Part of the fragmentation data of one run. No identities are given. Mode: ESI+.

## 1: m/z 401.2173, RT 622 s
115.963:12 141.985:21 189.164:15 197.984:11 246.089:32 253.110:12 264.110:37 266.107:34 271.097:21 271.122:22 272.102:12 274.131:14 279.080:15 324.663:46 345.168:15 345.674:14 352.677:100 353.180:56 353.673:48 354.170:25 354.669:14 354.700:13 355.192:16 357.217:12 361.001:17 377.053:12 399.223:18 401.217:13

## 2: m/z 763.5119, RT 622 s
98.070:6 100.119:8 101.071:100 101.933:6 102.130:17 133.104:7 147.082:7 164.005:20 167.996:5 263.238:5 269.971:6 439.205:6 496.249:4 551.341:4 600.484:10 609.254:4 621.467:7 663.286:5 663.414:4 663.471:4 664.307:4 664.386:13 665.284:4 665.336:5 719.347:7 720.485:5 731.500:4 761.570:5

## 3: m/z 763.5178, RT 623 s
95.087:7 98.070:4 101.070:100 101.096:4 102.076:15 103.080:4 109.099:4 120.964:11 120.982:5 164.007:10 276.079:4 495.271:6 561.544:4 599.502:23 608.206:4 621.487:22 622.413:7 622.487:16 623.489:8 624.503:5 664.309:6 664.333:6 719.458:7 720.469:8 722.479:5 723.559:4 761.570:4 763.525:8

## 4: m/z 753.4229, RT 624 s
125.000:8 207.208:8 235.942:10 269.972:19 439.214:9 454.240:8 460.134:10 468.267:12 495.271:14 551.276:8 563.488:9 663.477:9 664.333:10 664.458:10 665.458:8 668.803:13 669.082:8 685.342:8 685.427:73 686.431:100 687.444:16 688.442:8 692.406:10 692.560:10 692.921:8 718.368:11 720.011:10 721.375:8

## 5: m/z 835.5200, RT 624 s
119.957:6 138.051:8 138.066:6 172.096:5 173.077:100 174.079:15 195.101:7 218.016:6 223.067:9 236.028:27 238.034:5 258.014:16 276.891:6 355.029:9 355.066:12 358.093:5 370.025:5 373.121:8 447.106:6 464.299:5 552.321:6 554.283:8 593.368:6 623.489:8 685.452:10 755.331:6 832.486:27 833.525:16

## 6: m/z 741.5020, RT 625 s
97.105:12 107.085:10 133.109:9 164.010:7 176.150:8 179.136:10 263.243:10 280.220:7 301.253:6 335.205:7 350.201:7 357.093:7 419.253:8 469.146:7 509.499:9 593.289:7 599.448:14 599.505:54 600.510:21 601.493:13 637.862:7 685.429:13 686.797:7 709.792:7 737.479:6 739.496:12 739.575:7 741.498:100

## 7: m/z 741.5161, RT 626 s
107.082:5 139.112:6 149.137:7 167.994:5 170.013:6 175.149:6 192.240:4 261.127:4 263.238:6 299.203:4 313.004:5 318.201:4 338.272:7 353.351:4 401.234:4 433.227:5 463.261:5 484.021:5 538.450:4 599.501:34 600.505:19 602.540:4 685.450:10 687.471:5 696.514:4 724.516:6 739.831:5 741.510:100

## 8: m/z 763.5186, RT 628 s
101.068:12 102.133:16 120.969:43 122.986:12 138.977:19 146.016:26 164.010:100 164.046:19 175.154:14 236.994:16 243.099:17 293.192:14 325.230:13 439.232:17 475.338:14 534.002:18 541.438:17 559.523:34 564.939:12 599.507:28 621.477:60 622.499:29 623.491:19 719.459:54 720.475:26 760.085:14 760.646:14 763.510:32

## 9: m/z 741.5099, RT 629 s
124.092:2 153.129:1 168.033:2 172.980:1 181.014:2 228.884:2 263.225:2 269.109:2 306.272:1 321.280:2 337.276:1 352.148:1 438.295:2 453.334:2 460.398:2 461.209:1 463.271:2 464.281:3 484.413:3 531.210:2 577.529:2 585.303:2 599.502:9 600.513:4 603.344:2 611.315:2 682.904:2 741.509:100

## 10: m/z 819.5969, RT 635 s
147.061:30 154.132:30 158.960:41 164.960:28 216.916:32 263.129:29 288.251:27 296.088:30 339.257:39 381.321:34 421.085:35 534.339:38 593.326:55 616.972:31 633.368:30 681.267:45 685.457:31 688.131:32 706.501:38 707.424:32 707.467:59 708.484:58 750.814:31 758.931:28 803.112:28 815.640:39 817.608:100 817.742:61

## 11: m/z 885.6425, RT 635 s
158.964:95 219.176:88 226.953:65 264.244:57 418.960:74 500.310:67 512.291:85 560.313:68 588.207:55 616.524:67 660.879:61 681.166:70 681.257:73 718.561:89 719.022:51 772.893:60 773.299:52 804.581:57 804.980:57 819.601:79 819.828:100 820.625:58 825.693:66 832.511:79 847.001:60 867.013:55 883.382:83 883.930:96

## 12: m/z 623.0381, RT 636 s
105.989:9 186.965:8 208.962:9 226.948:11 248.918:9 269.933:13 287.039:9 290.929:9 329.963:12 331.945:12 333.944:15 351.964:13 352.954:9 353.962:8 373.959:16 391.973:10 393.978:42 394.971:10 413.991:13 455.983:27 475.990:52 477.993:45 540.007:100 540.999:21 558.016:33 559.022:10 602.017:9 623.031:96

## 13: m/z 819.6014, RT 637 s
145.092:13 236.033:17 264.251:9 265.258:7 277.147:9 323.032:11 348.189:9 376.013:8 391.359:11 413.126:6 481.211:7 577.357:8 593.354:8 602.521:9 603.503:7 628.432:13 686.428:15 687.797:12 698.113:10 708.451:8 708.498:8 722.543:9 740.006:8 759.496:11 781.031:8 817.540:8 817.595:23 819.589:100

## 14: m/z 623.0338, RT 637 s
186.974:6 223.980:6 244.933:5 269.937:7 270.024:6 271.931:7 291.947:6 311.938:8 331.949:12 333.952:8 351.960:9 391.971:6 393.966:12 395.957:8 413.957:8 413.998:6 415.985:18 455.984:12 457.980:9 475.978:7 477.984:35 479.001:7 540.005:85 541.005:7 558.024:12 558.925:6 559.012:9 623.027:100

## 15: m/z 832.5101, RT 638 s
109.098:11 138.063:9 173.169:12 218.019:24 219.175:12 221.228:14 236.031:46 237.038:10 240.011:13 255.037:11 258.010:10 267.004:10 289.968:14 363.927:10 415.221:16 431.249:15 461.262:10 549.011:10 552.272:10 649.523:10 662.456:9 685.428:15 717.443:10 763.041:13 771.575:11 828.102:9 830.167:10 832.505:100

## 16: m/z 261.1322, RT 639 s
111.085:19 147.093:6 180.995:12 184.078:12 188.061:11 203.150:4 219.223:18 226.870:8 233.903:12 261.130:100

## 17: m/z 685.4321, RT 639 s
149.104:12 204.980:4 273.187:7 300.296:7 304.229:5 310.923:11 331.213:14 351.736:11 428.996:6 446.243:4 446.990:4 474.986:5 496.334:12 575.484:8 578.986:6 615.499:100 616.505:41 617.521:11 644.024:7 679.458:4 682.219:4 682.279:10 682.520:8 683.073:7 683.275:4 683.406:6 683.481:7 683.523:5

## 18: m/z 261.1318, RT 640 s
116.972:14 133.980:9 161.103:12 168.001:5 183.093:8 184.113:7 192.872:6 201.098:11 209.120:9 233.134:9 242.155:7 261.133:100

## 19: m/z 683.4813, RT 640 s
155.006:13 167.058:7 172.985:9 175.133:6 190.096:7 199.033:7 303.239:8 314.269:7 351.218:7 417.252:7 436.359:6 545.009:7 552.341:5 570.024:6 572.394:7 575.414:5 589.274:8 601.909:5 608.396:6 615.503:100 616.434:5 616.486:24 617.484:7 644.145:6 680.539:5 681.003:11 681.258:12 681.332:6

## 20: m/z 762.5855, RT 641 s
101.064:15 141.081:9 164.008:14 175.152:8 200.998:7 208.957:7 234.154:8 238.125:9 245.073:8 245.211:7 278.149:9 290.165:7 325.227:8 392.276:15 494.373:10 538.338:16 599.509:13 604.479:7 606.486:11 621.443:9 621.505:11 625.941:8 650.467:15 650.513:11 652.473:9 653.428:7 761.039:9 762.593:100

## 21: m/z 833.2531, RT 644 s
221.077:52 226.157:22 236.037:23 239.091:44 240.104:18 281.038:29 295.089:29 299.064:46 299.100:17 341.034:16 341.201:21 355.054:100 356.050:20 356.092:38 357.074:35 359.022:32 373.096:17 419.174:26 429.066:33 430.105:38 489.023:21 503.130:22 576.486:25 761.568:17 765.457:19 831.538:17 831.576:23 831.605:33

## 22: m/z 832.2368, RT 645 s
97.120:15 109.104:17 140.975:16 150.055:17 173.078:17 207.030:20 221.087:34 225.049:15 236.031:23 239.103:30 239.137:16 265.073:17 281.001:20 281.051:53 299.062:41 303.054:17 355.075:100 356.068:23 357.072:15 359.026:32 398.224:15 404.959:18 415.026:21 419.020:16 429.099:19 439.222:17 722.552:15 832.236:21

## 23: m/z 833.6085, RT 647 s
221.092:17 236.034:29 239.092:22 266.997:8 267.085:58 268.089:7 285.004:11 285.094:15 299.062:19 313.111:8 341.020:14 342.034:8 355.068:54 356.068:15 357.068:11 358.057:7 358.089:8 379.221:10 415.051:11 415.229:12 429.092:9 576.268:14 686.817:9 720.516:9 721.486:8 724.446:8 831.603:27 833.609:100

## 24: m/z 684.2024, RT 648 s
148.068:16 149.043:14 167.056:48 221.087:45 223.062:13 225.044:50 239.092:70 240.100:15 266.995:37 281.051:16 285.012:39 299.059:24 325.986:10 341.022:100 342.017:30 342.996:10 355.067:64 356.068:53 357.066:15 359.031:93 360.038:26 361.029:19 400.989:22 419.002:11 429.094:59 430.092:35 431.087:16 640.999:11

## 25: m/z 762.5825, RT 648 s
164.010:22 164.032:8 234.156:6 362.193:10 381.203:6 418.284:10 439.212:9 482.264:8 492.331:6 494.325:7 494.382:10 527.263:6 538.332:6 538.378:7 576.383:7 599.473:7 599.527:8 604.464:6 621.483:10 622.482:8 650.440:30 650.533:7 651.461:17 651.502:21 719.428:6 719.484:6 760.569:8 762.572:100

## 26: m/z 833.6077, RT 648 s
138.055:9 147.062:10 149.025:12 167.062:10 221.094:19 224.080:9 225.042:18 236.003:9 236.040:20 239.107:15 240.098:14 267.092:24 269.082:11 281.057:11 285.098:28 299.072:12 355.069:23 356.080:13 359.032:15 361.045:12 434.930:9 623.522:10 661.467:10 773.604:14 774.624:9 831.624:29 831.678:16 833.603:100

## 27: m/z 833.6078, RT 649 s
149.052:10 150.042:16 193.094:8 221.059:7 221.085:16 222.095:14 236.026:10 237.046:7 239.086:17 239.994:7 267.097:18 281.061:30 285.104:25 299.065:8 300.070:9 355.071:39 356.078:11 357.077:10 359.042:10 429.119:10 533.003:8 549.351:9 556.280:8 607.358:8 773.569:9 831.542:12 831.629:43 833.597:100

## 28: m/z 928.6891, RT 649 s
164.009:72 174.989:56 208.127:40 242.099:62 257.097:50 299.143:44 315.187:44 360.138:38 362.171:65 371.131:43 403.218:77 441.164:44 578.436:36 583.403:46 619.513:42 637.485:44 649.058:70 661.074:36 671.346:42 675.419:47 704.430:36 706.452:36 760.516:38 818.986:54 869.693:48 870.576:35 924.186:50 926.674:100

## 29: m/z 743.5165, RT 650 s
111.072:9 135.116:11 174.029:10 225.025:11 237.196:7 263.236:11 289.252:11 306.279:10 463.153:11 469.194:7 505.941:7 521.312:11 577.150:6 577.354:11 597.996:11 599.480:20 600.484:10 600.522:8 615.307:7 640.338:7 695.325:9 720.815:11 739.532:11 740.045:10 741.494:18 741.580:13 742.005:7 743.510:100

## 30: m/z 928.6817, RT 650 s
222.150:10 285.095:16 294.987:12 314.150:12 316.128:12 362.166:16 379.155:8 380.267:10 402.098:11 402.289:12 456.854:10 483.193:7 606.885:13 633.566:10 642.934:15 672.471:9 755.464:9 762.542:10 822.053:15 859.516:10 862.527:7 868.662:13 889.024:8 924.452:9 926.620:15 926.671:18 926.835:7 928.668:100

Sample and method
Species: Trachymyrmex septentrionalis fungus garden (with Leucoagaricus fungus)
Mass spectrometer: maXis
Extract: dichloromethane-methanol 2:1
Health: healthy
Method: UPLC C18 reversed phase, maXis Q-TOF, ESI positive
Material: fungus garden
Setting: Georgia (colony collection site)
Latitude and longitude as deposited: 33.08 N, 81.77 W
Title: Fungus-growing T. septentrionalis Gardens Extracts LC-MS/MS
